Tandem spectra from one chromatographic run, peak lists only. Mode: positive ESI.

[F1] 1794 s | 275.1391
m/z,norm. int.
257.2719,27
233.8607,8
202.0483,100
192.9394,31
84.9579,47
70.0666,18
57.0739,17

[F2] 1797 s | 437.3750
m/z,norm. int.
402.3339,100
303.1312,10
210.1816,56

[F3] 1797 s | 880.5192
m/z,norm. int.
845.5277,12
845.5128,65
845.4854,85
845.4501,100
741.4093,33
635.3611,20
405.2179,39
265.1681,26
249.1171,16
177.1138,16

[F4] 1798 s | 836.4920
m/z,norm. int.
836.4949,100
801.4944,7
801.4465,56
697.4221,10
697.3895,5
697.3782,8
593.3311,10
405.2256,20
327.1716,12
133.0855,7

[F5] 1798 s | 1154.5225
m/z,norm. int.
1154.5105,100
689.2911,4
603.2642,6
517.2191,6
431.1903,6
345.1433,3
327.1403,6
259.1158,2
241.1070,8
155.0702,7

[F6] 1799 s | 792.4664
m/z,norm. int.
792.4664,100
757.4785,8
757.4401,77
757.4168,46
757.3947,67
653.3875,35
405.2293,45
327.1715,31
133.0816,22
105.0610,3

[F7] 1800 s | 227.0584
m/z,norm. int.
181.0742,100
132.9045,13
84.9638,5
71.9299,10
69.0725,5

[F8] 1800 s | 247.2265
m/z,norm. int.
201.0056,32
148.0819,41
133.0762,19
124.0835,100
110.9720,12
71.0872,66
59.0606,4
57.0742,34

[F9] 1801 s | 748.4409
m/z,norm. int.
748.4308,100
713.4213,57
713.3980,89
609.3482,14
609.3115,38
405.2173,38
327.1748,7
105.0732,4

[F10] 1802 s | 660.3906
m/z,norm. int.
660.3835,37
625.3484,100
521.2922,45
521.2480,8
417.2263,12
405.2210,33
327.1767,8
301.1590,9
133.0844,13
105.0716,6

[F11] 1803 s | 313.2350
m/z,norm. int.
313.2360,100
295.2219,10
295.0361,8
277.2108,8
230.8841,6
223.0828,5
207.0286,4
156.8841,4
149.0255,9
91.0555,12

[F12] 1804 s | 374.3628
m/z,norm. int.
374.3587,100
330.3383,12
269.9947,25
268.9972,8
268.0070,29
253.9615,19
251.9791,7
150.1107,9
132.0996,13
73.0470,8

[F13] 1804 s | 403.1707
m/z,norm. int.
385.0931,100
385.0799,73
347.1063,52
313.1031,57
296.0772,48
291.0476,95
196.9983,52
190.9867,70
185.0757,76
129.0159,74

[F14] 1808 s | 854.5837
m/z,norm. int.
854.5925,53
837.5513,100
367.2466,7
327.1785,10
271.1619,3
203.1189,4
147.0974,22
101.0630,4

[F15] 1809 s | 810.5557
m/z,norm. int.
810.5630,26
793.6029,5
793.5294,100
793.4804,10
481.3540,11
367.2310,13
291.2313,12
227.1273,13
203.1271,6
147.0974,11

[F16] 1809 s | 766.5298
m/z,norm. int.
766.5329,21
749.5532,10
749.5130,100
749.4772,16
437.3355,16
367.2254,15
239.1301,18
203.1327,11
131.0743,16
73.0649,10

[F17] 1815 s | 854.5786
m/z,norm. int.
854.5777,62
837.5398,100
745.5247,8
525.3664,9
397.2961,12
367.2310,12
335.2615,7
291.2384,8
271.1514,6
147.0999,8

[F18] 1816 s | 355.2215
m/z,norm. int.
285.0123,21
272.8778,25
267.0047,100
266.9883,26
254.8702,49
250.9677,42
229.0425,29
200.8469,30
165.0707,27
73.0503,55

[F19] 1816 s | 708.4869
m/z,norm. int.
708.4824,58
691.4633,100
691.4349,41
335.2747,7
327.1765,7
291.2284,6
271.1552,11
221.1418,20
165.0843,6
149.0787,18

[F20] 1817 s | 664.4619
m/z,norm. int.
647.4522,46
647.4327,100
481.3597,14
291.2267,36
283.1491,21
247.2156,7
221.1393,38
165.0907,11
149.0802,21
131.0715,20

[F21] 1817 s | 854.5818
m/z,norm. int.
854.5799,100
837.5601,86
837.5325,32
525.3837,8
453.3151,8
367.2247,10
327.1711,8
203.1236,11
147.1050,9
131.0669,8

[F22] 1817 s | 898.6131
m/z,norm. int.
898.6126,100
881.5906,87
859.5497,13
497.3295,29
441.3201,9
367.2302,11
291.2392,17
275.1975,10
203.1343,8
147.1038,21

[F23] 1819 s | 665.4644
m/z,norm. int.
648.4425,14
648.4305,99
356.2112,20
228.1362,24
227.1252,12
150.0842,7
149.0784,100

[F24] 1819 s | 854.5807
m/z,norm. int.
854.5821,73
837.5594,100
819.5502,7
745.5164,8
367.2392,14
327.1848,12
295.1646,9
291.2322,10
271.1444,7
147.0986,6

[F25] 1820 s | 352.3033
m/z,norm. int.
335.2964,100
282.1661,20
133.0844,21
89.0630,6

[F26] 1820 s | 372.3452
m/z,norm. int.
356.0711,46
282.0520,20
268.0014,100
266.9983,53
251.9722,44
250.9659,35
249.9936,26
248.9905,19
223.9318,20
73.0463,31

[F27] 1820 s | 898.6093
m/z,norm. int.
898.6068,100
881.6187,67
881.5584,65
789.5059,34
569.4165,16
371.1909,18
367.2284,27
295.1793,14
209.1140,12
147.0931,12

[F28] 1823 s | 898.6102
m/z,norm. int.
898.6076,100
895.7260,15
881.6064,25
881.5628,86
367.2342,12
315.1668,9
271.1653,6
147.1031,6

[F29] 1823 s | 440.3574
m/z,norm. int.
423.3181,100
319.2174,17
283.1686,16
273.2428,25
133.0844,11
89.0624,6

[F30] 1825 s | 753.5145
m/z,norm. int.
753.5192,28
736.5413,6
736.4984,100
736.4680,37
448.7820,14
442.3193,43
248.2052,18
149.0800,15
131.0717,8
75.0429,6

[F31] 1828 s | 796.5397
m/z,norm. int.
796.5411,100
779.5328,57
485.3556,28
291.2324,7
221.1372,2
165.0889,6
149.0830,2

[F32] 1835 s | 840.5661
m/z,norm. int.
840.5670,100
823.5471,36
823.5157,28
794.9019,13
657.4522,6
291.2465,5
221.1359,13
221.1269,7
149.0824,18
75.0420,1

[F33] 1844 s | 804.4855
m/z,norm. int.
804.4863,100
787.4885,13
787.4734,3
787.4471,20
225.1206,13
147.0861,15
133.0869,14

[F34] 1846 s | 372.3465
m/z,norm. int.
356.0725,47
356.0583,44
282.0490,16
267.9970,100
267.0055,15
266.9944,53
251.9655,25
249.9960,25
74.0480,22
73.0488,29

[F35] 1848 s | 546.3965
m/z,norm. int.
529.3784,88
403.2329,8
239.1262,6
147.1017,100
101.0639,12
73.0661,36
57.0379,9
55.0594,9

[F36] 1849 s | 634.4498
m/z,norm. int.
634.4467,92
617.4288,100
617.4017,17
525.3818,14
453.3351,16
327.1801,17
271.1511,34
247.2049,18
147.1004,85
147.0746,13

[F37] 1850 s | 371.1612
m/z,norm. int.
355.0728,35
281.0543,26
266.9971,100
265.0218,24
250.9662,50
248.9916,19
222.9409,10
147.0663,8
133.0178,8
73.0480,26

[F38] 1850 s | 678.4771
m/z,norm. int.
678.4756,100
661.4564,51
661.4212,30
569.3875,7
569.3651,20
441.3169,7
315.1891,9
291.2259,7
147.0998,26
73.0644,5

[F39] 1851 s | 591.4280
m/z,norm. int.
574.4064,100
482.3362,13
481.3356,4
291.2369,7
284.1564,17
228.1268,6
166.0970,8
148.0999,29
147.1012,39
101.0604,4

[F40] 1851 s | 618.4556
m/z,norm. int.
618.4505,100
147.1027,20
73.0697,5

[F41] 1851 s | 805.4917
m/z,norm. int.
805.4858,100
788.5073,14
788.4955,6
788.4626,32
374.2287,27
225.1286,5
177.1140,4
133.0855,5
131.0645,6
105.0708,13

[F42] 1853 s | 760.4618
m/z,norm. int.
760.4727,100
743.4426,22
743.4309,10
533.3167,29
283.0499,12
281.0564,18
225.1309,13
177.1111,9
133.0839,6
105.0675,11

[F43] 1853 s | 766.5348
m/z,norm. int.
766.5458,100
749.4965,99
585.4152,44
147.1063,11

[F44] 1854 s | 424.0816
m/z,norm. int.
322.0293,18
322.0200,20
278.0185,22
248.9395,35
221.9587,100
218.0618,13
204.9484,25
193.9595,22
149.9768,28
105.0347,16

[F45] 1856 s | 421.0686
m/z,norm. int.
380.0909,19
339.2006,17
321.1353,11
301.1378,100
261.0412,94
217.0553,45
205.9630,5
204.9819,14
160.9824,12
149.0237,15

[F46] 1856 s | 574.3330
m/z,norm. int.
279.1644,41
223.1005,27
205.0836,25
149.0239,100

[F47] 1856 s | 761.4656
m/z,norm. int.
761.4684,100
744.4578,42
744.4086,15
640.3938,11
283.0427,7
225.1273,17
177.1091,13
133.0861,5
105.0706,7
89.0584,7

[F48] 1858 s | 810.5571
m/z,norm. int.
810.5620,100
793.5645,8
793.5072,9
573.3939,11
573.3628,4
291.2261,3
291.2189,5
247.2058,5
147.1003,10
101.0549,4

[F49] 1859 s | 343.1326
m/z,norm. int.
302.1403,100
230.9941,13
212.9967,79
141.0098,48
101.0285,26
101.0200,4

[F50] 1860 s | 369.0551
m/z,norm. int.
313.0645,13
301.1385,11
256.9973,15
238.9969,100
238.9255,22
210.9896,19
195.0007,9
167.0071,19
151.0129,79
149.0235,47

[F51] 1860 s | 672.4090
m/z,norm. int.
672.4029,100
655.4191,25
655.3965,17
655.3609,43
551.3278,36
225.1255,30
209.1153,19
147.0781,16
133.0801,16
105.0668,17

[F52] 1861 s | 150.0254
m/z,norm. int.
150.0216,31
122.0303,6
120.0824,23
106.0645,5
94.0366,10
77.0412,18
66.0435,100
65.0472,12
65.0393,54

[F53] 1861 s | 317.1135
m/z,norm. int.
147.9705,100
55.9362,20

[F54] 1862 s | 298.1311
m/z,norm. int.
282.0515,100
266.0217,28
261.0462,66
249.9870,46
217.0530,30
204.9865,32
168.0018,49
160.9940,24
144.9969,37
111.0096,25

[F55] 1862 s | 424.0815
m/z,norm. int.
278.0361,13
278.0215,75
262.0511,9
248.9404,13
221.9626,100
204.9548,47
177.9648,18
149.9763,31
149.0206,90
135.9553,9

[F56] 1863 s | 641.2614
m/z,norm. int.
641.2683,22
363.1067,100
261.0402,58
217.0467,32
160.9906,12

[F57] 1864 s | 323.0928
m/z,norm. int.
323.0917,100
249.1177,11
231.1079,21
174.9991,19
172.8596,5
143.8545,17
118.9215,12
69.0744,12

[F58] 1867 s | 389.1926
m/z,norm. int.
372.1052,14
372.0807,14
356.0716,100
267.9964,84
267.0018,37
251.9701,33
250.9676,19
207.0398,16
207.0293,29
73.0473,32

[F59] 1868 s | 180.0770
m/z,norm. int.
180.0800,100
178.0656,20
152.0565,67
151.0523,18
109.0509,10
108.0431,31
80.0472,13
79.0484,9
77.0389,20
69.0339,12

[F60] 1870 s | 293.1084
m/z,norm. int.
293.1048,100
149.0222,33
110.9715,19
91.0553,44
65.0387,2

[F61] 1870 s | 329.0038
m/z,norm. int.
176.9930,7
174.9963,4
117.0734,12
98.9841,100

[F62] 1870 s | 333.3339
m/z,norm. int.
333.3347,100
241.2769,14
241.2627,12
240.2713,21
92.0567,10
91.0557,24
65.0416,2
58.0720,4

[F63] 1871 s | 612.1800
m/z,norm. int.
357.0712,100
356.0658,35
283.0510,22
282.0480,33
281.0469,29
268.9983,34
267.9834,18
266.9955,18
221.0882,21
147.0641,34

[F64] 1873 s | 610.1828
m/z,norm. int.
610.1853,24
415.0439,16
400.9824,14
384.9601,12
355.0699,100
326.9722,11
281.0497,36
267.0013,40
221.0830,24
147.0696,9

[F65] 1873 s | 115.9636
m/z,norm. int.
74.9364,44
70.9429,3
70.0680,100
68.0565,13
59.0515,6
57.9378,34
57.0722,15
55.9377,33
55.0570,9

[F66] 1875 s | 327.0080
m/z,norm. int.
251.0460,19
228.0992,18
226.0774,21
215.0250,100
174.9897,16
153.0699,45
152.0606,41
98.9848,92
77.0407,32
51.0284,11

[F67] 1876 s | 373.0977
m/z,norm. int.
357.0782,21
357.0578,21
355.0595,12
287.0090,20
268.9945,100
268.0040,12
252.9691,27
251.9633,17
248.9869,11
73.0457,18

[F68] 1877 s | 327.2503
m/z,norm. int.
327.2508,100
251.0358,8
233.0340,4
215.0195,5
174.9886,7
168.0571,2
152.0625,6
98.9851,12
80.9762,4
77.0394,2

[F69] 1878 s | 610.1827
m/z,norm. int.
415.0409,10
400.9816,14
355.0667,100
281.0520,22
267.0015,37
265.0175,5
250.9699,4
221.0828,16
147.0698,5
73.0486,7

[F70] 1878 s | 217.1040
m/z,norm. int.
199.1128,100
155.0651,59
111.0451,50
91.0529,17
74.9314,31
71.9294,30
71.0512,10
55.0586,44

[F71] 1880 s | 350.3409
m/z,norm. int.
350.3379,100
321.3065,15
171.1152,9
115.0981,6
95.0881,2
83.0920,14
81.0729,7
72.0790,1
69.0755,2
55.0564,6

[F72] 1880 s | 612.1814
m/z,norm. int.
612.1804,74
357.0731,100
356.0853,15
356.0639,20
355.0680,50
281.0572,24
268.9959,35
267.0013,17
221.0818,29
147.0629,20

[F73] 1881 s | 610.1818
m/z,norm. int.
489.0554,6
415.0358,11
400.9837,40
355.0708,100
339.0230,9
326.9651,14
281.0518,27
266.9992,48
221.0836,32
73.0471,10

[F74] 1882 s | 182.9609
m/z,norm. int.
181.0803,49
168.0691,16
141.0609,14
140.0527,100
115.0541,58
98.9864,36
80.9709,43
67.9350,60
56.9423,96
51.9443,52

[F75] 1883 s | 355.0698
m/z,norm. int.
266.9907,100
263.1870,5
168.8732,4
152.0606,24

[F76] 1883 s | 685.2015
m/z,norm. int.
685.2050,100
430.0907,13
430.0758,15
429.0925,25
355.0601,11
342.0070,16
341.0271,18
267.0060,21
221.0912,19
147.0656,19

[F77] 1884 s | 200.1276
m/z,norm. int.
200.1253,100
182.1107,63
154.0889,16
128.9492,15
126.0838,30
117.9361,24
98.0674,26
71.9294,11
56.9674,17
55.9343,8

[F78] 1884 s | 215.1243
m/z,norm. int.
215.1227,29
187.1190,58
180.0703,43
140.9200,100
137.0791,15
118.0695,28
84.9645,12
81.0674,12
77.0355,6
56.9466,5

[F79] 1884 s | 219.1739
m/z,norm. int.
203.1486,38
203.1397,31
201.1302,100
163.1179,34
147.1209,27
135.1158,31
128.0621,50
119.0884,24
91.0588,29
57.0721,18

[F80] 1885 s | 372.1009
m/z,norm. int.
356.0707,36
282.0512,28
281.0540,44
267.9942,100
267.0013,69
251.9725,57
251.9593,27
250.9662,29
249.9908,40
73.0475,51

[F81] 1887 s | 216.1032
m/z,norm. int.
198.1130,100
128.1069,10
128.0710,15
126.0972,53
126.0892,7
92.9031,6
91.0532,4
86.1011,40
70.0726,7
70.0638,11

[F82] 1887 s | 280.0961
m/z,norm. int.
280.0929,22
202.0472,8
201.0437,12
150.0267,100
149.0220,81
122.0287,11
121.0286,5
121.0230,4
94.0349,3
93.0332,5

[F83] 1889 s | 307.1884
m/z,norm. int.
219.8589,61
149.0237,100
67.0560,34
57.0723,93

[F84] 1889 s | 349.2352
m/z,norm. int.
349.2390,100
230.9039,9
230.8181,19
91.0558,12
91.0510,5

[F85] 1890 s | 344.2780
m/z,norm. int.
327.0874,19
327.0724,100
291.2336,18
215.0320,35
193.1291,18
174.9970,17
152.0639,23
149.0992,26
98.9855,20
77.0405,14

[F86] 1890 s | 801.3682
m/z,norm. int.
327.1379,74
259.1123,22
241.1083,100
173.0730,54
155.0725,30
69.0397,6

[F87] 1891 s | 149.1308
m/z,norm. int.
121.0270,39
93.0339,35
80.0287,4
77.0394,7
72.9395,5
71.9310,5
65.0404,100
59.0507,6
57.9379,6
51.0285,4

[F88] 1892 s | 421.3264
m/z,norm. int.
376.2518,26
339.2126,24
339.1996,12
301.1355,17
227.1929,100
217.0533,39
160.9958,34
151.0245,8
149.0271,32

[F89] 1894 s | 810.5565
m/z,norm. int.
793.5616,60
793.5159,100
335.2576,65

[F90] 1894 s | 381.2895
m/z,norm. int.
381.2853,23
339.2447,68
297.1931,100
255.1521,59
213.1011,38
136.1242,21
94.0643,37

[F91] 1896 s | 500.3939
m/z,norm. int.
500.3890,73
482.3706,52
283.2659,4
236.1520,100

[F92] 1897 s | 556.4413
m/z,norm. int.
539.4112,100
267.9934,5

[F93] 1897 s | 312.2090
m/z,norm. int.
297.1766,100
241.1234,27
241.1067,43
222.0921,30
147.0909,18
147.0818,24
140.9627,12
91.0612,14
91.0531,14
84.9567,19

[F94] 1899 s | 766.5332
m/z,norm. int.
766.5325,100
764.0762,7
749.5067,14
749.4678,13
335.2584,1
291.2274,6
247.1986,2
177.1127,3
133.0865,3
71.0874,1

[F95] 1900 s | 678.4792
m/z,norm. int.
678.4709,100
661.4619,70
661.4222,25
491.2966,10
291.2289,25
177.1103,20
175.0955,6
133.0875,23
89.0584,7
87.0475,9

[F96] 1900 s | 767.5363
m/z,norm. int.
767.5427,100
750.5670,3
750.4885,28
292.2416,4
247.2076,8
133.0868,5

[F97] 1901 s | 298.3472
m/z,norm. int.
298.3489,100
282.0483,20
266.0265,3
266.0141,7
249.9898,15
208.0318,5
191.9991,5
191.0029,3
174.8591,5
73.0502,3

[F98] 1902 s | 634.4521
m/z,norm. int.
634.4604,100
617.4219,63
491.2915,24
335.2633,13
309.1836,8
291.2299,23
265.1556,9
247.2024,10
133.0853,10
89.0636,9

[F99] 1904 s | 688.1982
m/z,norm. int.
433.0791,100
432.0885,40
409.8467,39
343.0236,36
343.0078,89
326.9861,35
147.0602,12
73.0468,8

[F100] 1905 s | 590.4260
m/z,norm. int.
590.4219,100
573.4354,15
573.3935,69
447.2469,13
291.2251,26
247.2070,18
165.0888,11
133.0846,21
121.0678,10
89.0614,10

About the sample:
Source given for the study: vinegar
Acquired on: Agilent 5977B,  TripleTOF5600
Material: commercial vinegar
Title: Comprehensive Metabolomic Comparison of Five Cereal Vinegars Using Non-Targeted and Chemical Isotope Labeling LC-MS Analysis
